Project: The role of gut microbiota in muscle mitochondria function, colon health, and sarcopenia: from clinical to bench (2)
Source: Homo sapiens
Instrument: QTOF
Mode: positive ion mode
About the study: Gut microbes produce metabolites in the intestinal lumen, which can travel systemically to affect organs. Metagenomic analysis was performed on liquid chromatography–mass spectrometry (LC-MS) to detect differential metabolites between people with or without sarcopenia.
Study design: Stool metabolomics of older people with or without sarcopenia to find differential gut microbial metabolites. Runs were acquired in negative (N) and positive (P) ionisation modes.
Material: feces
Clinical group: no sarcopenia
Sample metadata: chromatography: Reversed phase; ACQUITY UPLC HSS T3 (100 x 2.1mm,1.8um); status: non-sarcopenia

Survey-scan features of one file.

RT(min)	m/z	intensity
3.21	180.979	1.4e3
3.24	432.280	1.3e4
3.24	437.235	5.3e3
3.24	449.199	1.3e3
3.31	257.163	3.6e3
3.31	235.182	8.7e5
3.31	86.097	3.9e4
3.36	442.270	5.0e3
3.37	279.170	3.4e3
3.38	476.306	1.1e4
3.38	481.261	4.1e3
3.39	256.964	1.4e3
3.40	419.003	4.6e3
3.40	421.001	4.2e3
3.43	314.175	5.0e3
3.44	577.232	3.9e3
3.44	493.280	2.1e3
3.46	232.154	2.5e3
3.46	254.136	1.8e3
3.49	495.296	1.9e3
3.51	520.332	7.8e3
3.51	525.287	2.4e3
3.52	146.060	7.8e3
3.52	192.066	2.7e3
3.52	214.048	2.4e3
3.56	249.110	4.6e3
3.56	209.117	2.7e3
3.56	323.159	2.0e3
3.56	167.107	1.5e3
3.57	227.128	4.6e3
3.60	344.207	1.6e3
3.62	564.358	5.7e3
3.62	569.313	2.3e3
3.62	126.092	1.5e3
3.69	412.143	3.7e3
3.73	608.384	4.1e3
3.73	613.339	1.3e3
3.77	251.175	1.4e3
3.78	310.143	2.8e3
3.82	652.410	2.9e3
3.83	356.185	2.1e3
3.87	291.125	2.1e3
3.88	269.142	2.5e3
3.88	241.147	1.7e3
3.90	235.107	2.9e3
3.90	257.090	2.4e3
3.90	401.206	1.3e3
3.91	696.435	2.0e3
3.94	205.018	2.2e3
3.99	740.462	1.4e3
4.03	310.162	1.4e3
4.07	146.060	7.0e3
4.07	130.065	2.6e3
4.07	206.081	1.4e3
4.09	337.174	2.1e3
4.10	359.157	3.3e3
4.10	182.081	2.0e3
4.11	382.179	2.8e3
4.12	243.091	3.0e3
4.22	253.142	1.4e3
4.23	381.201	1.8e3
4.23	180.979	1.3e3
4.26	385.212	7.7e3
4.26	407.194	2.1e3
4.28	218.212	2.1e4
4.36	163.133	1.6e4
4.36	107.070	5.5e3
4.37	185.115	8.0e4
4.37	89.060	4.6e3
4.37	261.101	3.2e3
4.39	262.238	4.6e3
4.40	448.342	5.9e3
4.42	281.005	6.6e3
4.48	237.154	1.3e5
4.48	178.117	3.2e4
4.48	177.110	1.5e4
4.48	259.136	1.5e4
4.48	473.300	1.5e4
4.48	176.103	1.8e3
4.48	220.127	1.7e3
4.48	275.109	1.5e3
4.49	236.147	2.7e3
4.51	225.148	4.7e3
4.51	265.141	3.4e3
4.54	852.508	4.3e3
4.57	351.191	1.8e3
4.59	448.342	8.5e3
4.59	430.331	7.2e3
4.60	181.024	2.1e3
4.61	319.165	8.4e3
4.61	341.147	4.1e3
4.62	229.141	7.9e3
4.62	207.159	6.8e3
4.69	183.078	1.8e3
4.69	205.060	1.5e3
4.73	591.319	5.4e5
4.73	613.298	3.4e3
4.74	319.165	4.5e3
4.74	341.147	2.0e3
4.83	621.327	1.0e4
